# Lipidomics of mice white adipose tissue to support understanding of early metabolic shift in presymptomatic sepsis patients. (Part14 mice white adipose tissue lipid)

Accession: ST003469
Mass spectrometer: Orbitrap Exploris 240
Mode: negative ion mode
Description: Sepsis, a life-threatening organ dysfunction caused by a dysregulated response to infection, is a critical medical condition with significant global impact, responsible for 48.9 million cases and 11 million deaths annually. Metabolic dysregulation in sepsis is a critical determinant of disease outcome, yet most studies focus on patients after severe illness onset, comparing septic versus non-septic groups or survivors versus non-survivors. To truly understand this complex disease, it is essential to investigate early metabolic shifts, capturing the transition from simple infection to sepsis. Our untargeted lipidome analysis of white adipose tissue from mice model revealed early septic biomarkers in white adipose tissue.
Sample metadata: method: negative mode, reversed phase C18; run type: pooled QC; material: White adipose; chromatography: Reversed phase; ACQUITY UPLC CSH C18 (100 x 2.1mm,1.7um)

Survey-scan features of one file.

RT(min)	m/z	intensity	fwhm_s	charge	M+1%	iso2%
1.87	521.082	1.0e6	5	1	49	24
1.87	301.023	9.9e5	3	-	-	-
1.87	438.059	8.1e5	3	1	22	87
1.87	725.126	3.3e5	4	1	55	-
1.88	595.102	4.7e5	3	1	57	-
1.89	666.005	2.0e6	5	1	47	38
1.89	523.061	1.1e6	4	1	45	37
1.89	727.101	4.9e5	6	1	63	38
1.91	712.027	3.9e5	4	1	57	47
1.92	701.999	4.8e5	3	-	-	-
1.92	683.074	4.1e5	3	1	52	46
1.92	703.995	3.7e5	3	1	44	25
1.93	206.973	2.6e6	28	1	5	-
1.93	568.362	2.3e6	6	1	32	7
1.95	655.976	2.5e6	7	1	51	68
1.95	596.009	2.5e6	5	1	50	67
1.96	637.053	2.9e6	7	1	49	38
1.96	645.948	1.4e6	3	1	54	97
1.96	585.981	1.1e6	4	1	53	101
1.96	649.943	5.0e5	3	-	-	-
1.96	589.976	4.0e5	5	-	-	-
1.97	697.973	9.7e5	6	1	50	44
1.97	1051.170	8.1e5	3	1	96	-
1.97	685.003	4.1e5	10	-	-	-
1.98	300.026	1.7e6	3	-	-	-
1.98	301.023	9.9e5	3	-	-	-
1.98	658.004	5.0e5	10	-	-	-
1.99	1160.164	3.4e6	9	1	104	-
1.99	1142.240	3.2e6	6	1	101	75
1.99	507.121	2.1e6	3	1	46	27
1.99	572.112	1.8e6	8	-	-	-
1.99	1123.193	6.0e5	7	-	-	-
1.99	625.105	5.4e5	8	-	-	-
1.99	448.064	5.0e5	8	-	-	-
1.99	1159.171	3.4e5	6	-	-	-
2.00	299.043	2.0e6	5	-	-	-
2.00	359.083	1.5e6	5	-	-	-
2.00	683.056	7.8e5	8	1	41	-
2.00	695.975	7.1e5	5	1	58	-
2.00	201.071	5.1e5	5	-	-	-
2.00	579.143	3.4e5	6	-	-	-
2.01	298.046	2.6e6	5	-	-	-
2.01	607.137	2.5e6	6	1	51	33
2.01	663.995	2.5e6	11	1	41	22
2.01	203.087	1.8e6	6	-	-	-
2.01	285.065	1.4e6	5	-	-	-
2.01	431.032	1.3e6	6	1	40	26
2.01	635.059	1.0e6	6	1	49	-
2.01	521.082	9.1e5	5	-	-	-
2.01	664.062	8.1e5	6	1	63	36
2.01	243.053	7.4e5	4	-	-	-
2.01	668.033	7.2e5	11	-	-	-
2.01	701.086	6.6e5	9	1	54	-
2.01	606.140	6.6e5	6	-	-	-
2.01	695.111	6.0e5	5	-	-	-
2.01	680.025	4.6e5	5	-	-	-
2.01	255.770	4.5e5	6	-	-	-
2.01	810.015	4.3e5	5	-	-	-
2.01	1125.257	4.2e5	5	1	109	-
2.01	315.057	4.0e5	6	-	-	-
2.01	227.495	3.4e5	6	-	-	-
2.01	211.046	3.4e5	4	-	-	-
2.01	615.118	3.3e5	7	-	-	-
2.03	1141.239	3.4e6	5	-	-	-
2.03	561.131	2.5e6	6	1	52	41
2.03	480.309	2.0e6	5	1	31	-
2.03	317.072	8.3e5	3	-	-	-
2.03	675.025	8.0e5	11	1	45	43
2.03	722.008	7.0e5	11	-	-	-
2.03	560.134	6.0e5	5	-	-	-
2.03	1122.192	6.0e5	7	-	-	-
2.03	357.014	5.7e5	6	-	-	-
2.03	721.010	5.6e5	11	-	-	-
2.03	719.091	4.5e5	10	-	-	-
2.03	667.115	4.4e5	6	-	-	-
2.03	227.022	4.2e5	5	-	-	-
2.03	750.043	3.5e5	6	-	-	-
2.04	203.074	6.2e5	6	-	-	-
2.04	623.108	4.6e5	6	-	-	-
2.04	681.023	4.5e5	7	-	-	-
2.04	1131.184	4.2e5	6	-	-	-
2.05	573.109	2.2e6	8	1	50	30
2.05	447.064	1.6e6	7	-	-	-
2.05	327.233	9.0e5	4	-	-	-
2.05	449.062	4.0e5	6	-	-	-
2.05	679.024	3.9e5	7	-	-	-
2.06	433.012	8.6e5	4	1	33	29
2.06	720.010	8.1e5	11	-	-	-
2.06	730.039	5.8e5	11	1	71	-
2.06	454.134	5.5e5	3	-	-	-
2.06	748.044	5.4e5	6	1	65	-
2.06	889.370	5.2e5	3	1	67	-
2.06	678.026	3.4e5	8	-	-	-
2.07	649.088	8.8e5	5	1	43	-
2.07	451.022	7.3e5	4	-	-	-
2.07	452.023	3.9e5	4	-	-	-
2.08	727.104	1.5e6	5	1	56	35
2.08	712.028	1.1e6	5	1	63	59
2.08	1202.165	4.3e5	5	1	99	110
2.08	669.034	3.7e5	10	-	-	-
2.08	656.101	3.2e5	10	-	-	-
2.09	701.999	1.6e6	5	1	51	72
2.09	684.081	7.2e5	6	-	-	-
2.09	683.076	7.2e5	5	-	-	-
2.09	685.075	5.8e5	5	1	36	19
2.09	678.062	3.8e5	12	-	-	-
2.10	1110.135	3.5e5	3	1	106	82
2.11	1050.168	5.7e5	4	1	80	96
2.11	695.976	5.3e5	3	-	-	-
2.11	683.005	4.0e5	4	1	51	-
2.12	577.085	1.7e6	3	1	40	25
2.12	596.010	1.1e6	4	1	42	48
2.12	585.980	5.7e5	3	1	31	84
2.12	638.054	3.7e5	3	-	-	-
2.12	655.976	3.4e5	4	1	66	49
2.13	606.038	6.2e5	3	1	43	34
2.13	711.074	4.0e5	3	1	45	-
2.14	490.111	2.5e6	3	1	25	90
2.14	494.105	8.3e5	2	-	-	-
2.14	497.092	5.7e5	5	1	46	67
2.14	785.093	4.5e5	3	1	66	46
2.16	206.973	2.8e6	12	1	4	-
2.16	464.163	8.4e5	8	1	27	-
2.16	675.097	4.0e5	5	-	-	-
2.16	717.104	3.5e5	3	-	-	-
2.16	507.030	3.5e5	5	-	-	-
2.17	445.238	3.4e6	5	1	24	-
2.17	505.051	6.5e5	5	1	42	27
2.17	417.244	5.9e5	5	1	20	-
2.17	643.084	4.4e5	3	1	54	31
2.18	474.192	8.3e5	6	1	25	-
2.18	731.065	7.5e5	5	1	65	52
2.18	297.153	6.9e5	3	1	18	-
2.18	604.150	5.4e5	6	1	34	-
2.18	265.148	4.9e5	4	-	-	-
2.18	288.936	3.9e5	10	-	-	-
2.18	542.179	3.6e5	7	-	-	-
2.18	320.886	3.4e5	8	-	-	-
2.19	325.184	1.5e6	5	1	22	-
2.19	311.169	1.5e6	4	1	21	-
2.19	357.014	9.3e5	8	1	35	22
2.19	421.226	8.9e5	5	1	21	-
2.19	752.510	8.7e5	4	1	38	-
2.19	339.200	8.0e5	5	1	23	-
2.19	693.548	5.5e5	3	1	47	-
2.19	225.008	5.5e5	7	-	-	-
2.19	735.520	5.3e5	3	-	-	-
2.19	391.262	4.9e5	3	-	-	-
2.19	672.136	4.7e5	6	-	-	-
2.19	429.195	4.5e5	4	-	-	-
2.19	277.184	4.2e5	5	-	-	-
2.19	541.142	4.1e5	7	1	40	-
2.19	873.398	4.0e5	5	1	77	43
2.19	787.426	3.9e5	3	-	-	-
2.19	249.978	3.9e5	8	-	-	-
2.20	373.045	2.5e6	6	1	30	20
2.20	655.066	8.5e5	6	1	62	-
2.20	445.084	6.6e5	5	1	41	21
2.20	433.030	3.5e5	10	-	-	-
2.20	803.396	3.3e5	5	-	-	-
2.21	242.944	4.2e5	21	-	-	-
2.21	777.073	3.3e5	5	1	53	70
2.22	449.043	1.3e6	3	1	25	25
2.22	859.345	7.8e5	3	1	63	-
2.22	440.888	4.2e5	8	-	-	-
2.22	452.139	4.0e5	3	-	-	-
2.22	235.926	3.7e5	14	-	-	-
2.22	221.025	3.5e5	11	-	-	-
2.23	953.122	2.6e6	3	1	96	86
2.23	490.111	1.6e6	4	1	23	104
2.23	1025.161	9.9e5	3	1	76	-
2.23	458.128	6.3e5	3	-	-	-
2.23	201.071	4.5e5	3	-	-	-
2.23	303.233	4.4e5	5	-	-	-
2.24	584.078	2.5e6	4	1	46	32
2.24	666.005	2.4e6	4	1	61	35
2.24	300.026	1.5e6	4	-	-	-
2.24	301.023	1.1e6	5	-	-	-
2.24	494.105	3.9e5	5	-	-	-
2.24	1028.162	3.4e5	3	-	-	-
2.25	655.976	3.6e6	4	1	54	65
2.25	637.050	3.3e6	4	1	57	41
2.25	717.105	2.4e6	4	1	66	58
2.25	1193.189	1.4e6	3	1	92	104
2.25	681.058	8.3e5	5	-	-	-
2.25	1096.083	7.0e5	3	1	80	93
2.25	672.027	6.3e5	3	-	-	-
2.25	432.033	6.0e5	10	-	-	-
2.25	1177.179	3.8e5	3	-	-	-
2.25	461.079	3.7e5	3	-	-	-
2.25	1103.141	3.7e5	3	-	-	-
2.26	645.947	1.5e6	4	1	53	93
2.26	591.119	7.0e5	4	1	27	-
2.28	785.092	3.2e6	4	1	64	-
2.28	707.076	2.6e6	4	1	63	82
2.28	734.095	2.1e6	4	1	63	45
2.28	599.057	6.7e5	5	-	-	-
2.28	597.079	5.9e5	3	1	52	-
2.28	581.049	5.2e5	4	1	43	-
2.28	1112.120	5.2e5	3	-	-	-
2.29	805.993	3.2e6	4	1	75	88
2.29	787.066	3.1e6	4	1	54	52
2.29	816.021	1.6e6	5	1	75	51
2.29	795.963	1.1e6	5	1	72	98
2.29	683.058	1.0e6	4	-	-	-
2.29	657.047	9.2e5	3	-	-	-
2.29	660.001	7.1e5	4	1	50	-
2.29	658.048	7.0e5	3	-	-	-
2.29	583.118	6.0e5	4	1	36	-
2.29	700.021	6.0e5	4	1	56	67
2.29	659.045	5.7e5	3	-	-	-
2.29	799.959	5.6e5	3	1	45	-
2.29	1114.116	4.5e5	3	1	60	-
2.29	747.098	4.5e5	3	-	-	-
2.29	681.096	4.2e5	3	1	56	-
2.29	685.058	4.2e5	3	-	-	-
2.29	1262.135	4.0e5	3	1	120	104
2.29	519.104	3.7e5	3	-	-	-
2.30	682.035	3.0e6	3	-	-	-
2.30	537.114	2.7e6	6	1	47	32
2.30	573.090	1.5e6	4	1	49	57
2.30	670.030	1.2e6	5	1	55	-
2.30	1128.148	9.7e5	3	1	108	89
2.30	684.032	9.3e5	3	-	-	-
2.30	600.109	9.2e5	3	1	49	-
2.30	493.069	9.2e5	3	1	38	-
2.30	523.060	6.1e5	3	-	-	-
2.30	693.949	4.6e5	3	-	-	-
2.30	710.046	3.9e5	3	-	-	-
2.31	663.974	1.8e6	3	1	41	44
2.31	661.976	1.6e6	3	1	60	-
2.31	451.059	4.6e5	5	-	-	-
2.33	1052.151	1.5e6	3	-	-	-
2.33	505.142	9.1e5	3	-	-	-
2.35	201.071	2.0e6	6	-	-	-
2.35	533.117	1.5e6	4	-	-	-
2.35	227.494	1.4e6	6	-	-	-
2.35	1014.125	1.0e6	4	-	-	-
2.36	203.074	2.9e6	6	-	-	-
2.36	501.087	2.0e6	7	-	-	-
2.36	524.111	1.8e6	6	-	-	-
2.37	576.110	2.0e6	8	-	-	-
2.37	304.914	1.9e6	10	-	-	-
2.38	313.079	2.0e6	5	-	-	-
2.38	444.069	1.4e6	5	-	-	-
2.39	551.148	2.9e6	5	1	43	-
2.39	279.233	2.9e6	4	-	-	-
2.39	441.207	2.1e6	3	-	-	-
2.39	431.033	1.8e6	6	-	-	-
2.39	398.131	1.1e6	3	-	-	-
2.40	325.184	3.2e6	3	-	-	-
2.40	311.169	3.1e6	4	-	-	-
2.40	206.973	2.6e6	4	-	-	-
2.40	470.161	2.5e6	3	-	-	-
2.40	966.196	2.0e6	3	-	-	-
2.40	704.395	1.8e6	3	-	-	-
2.40	297.153	1.5e6	3	-	-	-
2.40	965.193	1.5e6	3	-	-	-
2.40	297.047	1.2e6	4	-	-	-
2.42	521.083	3.5e6	6	1	40	33
2.42	450.103	3.4e6	5	-	-	-
2.42	440.074	3.4e6	5	1	30	83
2.42	452.100	2.6e6	3	-	-	-
2.42	460.132	1.4e6	4	-	-	-
2.42	1136.222	1.3e6	2	-	-	-
2.42	675.441	8.8e5	3	-	-	-
2.42	235.926	6.8e5	4	-	-	-
2.43	734.097	2.1e6	3	-	-	-
2.43	1133.222	1.4e6	3	1	69	-
2.43	581.050	1.3e6	3	-	-	-
2.44	1344.207	2.6e6	3	1	97	72
2.44	816.021	2.0e6	3	1	56	44
2.44	1343.205	1.8e6	3	-	-	-
2.44	805.993	1.8e6	5	1	56	74
2.44	443.074	6.4e5	2	-	-	-
2.45	599.059	2.5e6	5	1	52	38
2.45	652.044	1.4e6	4	1	42	26
2.45	415.092	1.4e6	3	1	18	-
2.45	736.093	1.0e6	5	-	-	-
2.46	595.096	7.7e5	4	1	30	-
2.46	571.111	7.1e5	3	-	-	-
2.46	811.320	3.6e5	3	-	-	-
2.46	876.248	3.6e5	3	1	53	-
2.47	623.090	3.7e6	4	1	46	27
2.47	680.057	1.6e6	5	-	-	-
2.47	795.964	7.6e5	4	-	-	-
2.47	797.961	7.5e5	4	-	-	-
2.47	788.070	7.0e5	3	-	-	-
2.47	789.064	6.6e5	3	-	-	-
2.47	808.991	6.3e5	4	-	-	-
2.47	683.056	4.3e5	5	-	-	-
2.48	642.014	1.6e6	4	1	45	61
2.48	579.083	1.0e6	7	1	26	-
2.48	631.985	8.6e5	5	1	59	97
2.48	799.959	3.6e5	3	-	-	-
2.49	577.084	3.5e6	9	-	-	-
2.49	596.009	3.1e6	7	1	43	57
2.50	585.981	1.4e6	10	1	51	95
2.50	589.976	4.6e5	9	-	-	-
2.51	576.046	5.9e5	4	1	35	21
2.52	547.092	1.7e6	5	1	36	30
2.52	566.017	9.8e5	4	1	34	50
2.52	759.073	5.6e5	7	1	53	53
2.52	777.996	5.6e5	5	1	63	92
2.52	555.988	5.1e5	4	1	36	79
2.52	788.026	3.9e5	6	1	63	52
2.54	419.180	3.4e5	4	1	26	-
2.56	729.995	1.0e6	8	1	60	76
2.56	710.049	9.7e5	5	-	-	-
2.56	700.021	9.5e5	5	1	57	67
2.56	681.096	6.6e5	5	1	53	37
2.56	740.024	5.3e5	8	1	68	51
2.57	711.072	7.3e5	12	1	48	43
2.57	719.966	4.6e5	7	1	54	106
2.57	774.039	4.4e5	7	1	62	71
2.57	755.115	3.8e5	9	1	60	39
2.58	532.341	4.4e5	5	1	27	-
2.59	256.955	4.7e5	25	-	-	-
2.60	625.984	2.6e6	5	1	44	62
2.60	636.012	1.1e6	5	1	49	38
2.60	619.950	6.2e5	4	1	40	-
2.60	579.061	4.7e5	4	1	54	55
2.60	607.923	3.4e5	3	1	52	56
2.60	640.037	3.3e5	4	1	51	51
2.61	615.955	2.0e6	5	1	44	91
2.61	675.966	3.4e5	4	1	43	52
2.63	547.092	1.0e6	6	1	39	-
2.63	566.017	6.2e5	7	1	46	54
2.63	555.988	3.6e5	7	1	47	94
2.67	491.090	4.3e5	3	1	39	31
2.67	371.066	3.8e5	5	1	28	-
2.68	785.093	2.1e6	4	1	60	31
2.68	707.076	5.3e5	4	1	63	82
2.68	717.105	3.7e5	4	1	65	49
2.69	805.993	1.1e6	5	1	62	80
2.69	787.069	8.7e5	4	1	69	53
2.69	795.964	7.6e5	5	1	65	103
2.69	734.095	6.4e5	4	1	71	55
2.69	833.073	6.1e5	5	1	70	49
2.69	841.969	3.4e5	5	1	67	104
2.71	465.304	1.0e6	5	1	26	-
2.72	219.845	5.6e5	24	-	-	-
2.74	207.837	3.4e5	24	-	-	-
2.75	438.139	5.0e5	4	1	22	58
2.75	474.116	3.5e5	4	-	-	-
2.75	476.113	3.3e5	4	-	-	-
2.77	716.032	3.4e5	5	1	56	69
2.78	757.072	4.4e5	4	1	66	63
2.78	641.107	4.3e5	5	1	52	35
2.78	595.101	3.7e5	5	1	58	32
2.78	765.971	3.6e5	4	1	50	90
2.79	547.092	6.6e5	5	1	40	26
2.79	566.017	3.9e5	5	1	50	55
2.81	680.057	3.2e6	5	1	54	38
2.81	660.000	2.6e6	5	1	52	91
2.81	663.995	9.7e5	5	1	40	19
2.81	445.085	6.1e5	5	1	41	25
2.81	210.950	6.0e5	25	-	-	-
2.81	668.033	3.3e5	5	1	59	-
2.84	221.842	3.8e5	24	-	-	-
2.84	205.840	3.5e5	24	-	-	-
2.85	729.995	6.0e5	3	1	61	81
2.88	796.028	3.9e5	3	1	53	-
2.89	738.014	2.7e6	9	1	42	26
2.89	771.992	9.2e5	8	1	51	53
2.89	769.995	7.0e5	8	1	50	-
2.89	794.029	6.9e5	10	-	-	-
2.89	732.025	3.9e5	3	-	-	-
2.89	757.027	3.9e5	2	-	-	-
2.90	748.113	3.8e5	3	-	-	-
2.91	1313.198	1.6e6	8	1	83	-
2.92	1293.275	2.2e6	6	-	-	-
2.92	637.149	1.0e6	5	-	-	-
2.92	201.071	7.8e5	5	-	-	-
2.92	711.075	6.4e5	8	-	-	-
2.92	689.138	6.0e5	8	-	-	-
2.92	752.043	5.3e5	7	-	-	-
2.92	795.031	3.7e5	10	-	-	-
2.93	203.087	2.9e6	5	-	-	-
2.93	634.153	7.3e5	6	-	-	-
2.93	755.041	6.9e5	5	-	-	-
2.93	710.078	6.2e5	7	-	-	-
2.93	227.494	4.8e5	5	-	-	-
2.94	225.025	3.7e6	6	-	-	-
2.94	317.071	2.5e6	5	-	-	-
2.94	1277.222	1.9e6	8	-	-	-
2.94	680.158	1.4e6	5	-	-	-
2.94	731.065	1.3e6	5	1	72	62
2.94	822.063	5.6e5	8	-	-	-
2.94	1279.221	5.4e5	7	-	-	-
2.94	804.059	4.9e5	10	-	-	-
2.95	1308.202	3.1e6	8	-	-	-
2.95	635.150	2.5e6	6	-	-	-
2.95	636.151	2.0e6	5	-	-	-
2.95	433.103	1.9e6	6	1	30	-
2.95	359.083	1.9e6	5	-	-	-
2.95	581.140	1.9e6	5	1	51	-
2.95	521.083	1.7e6	10	-	-	-
2.95	1294.276	1.2e6	6	1	43	-
2.95	315.057	1.0e6	6	-	-	-
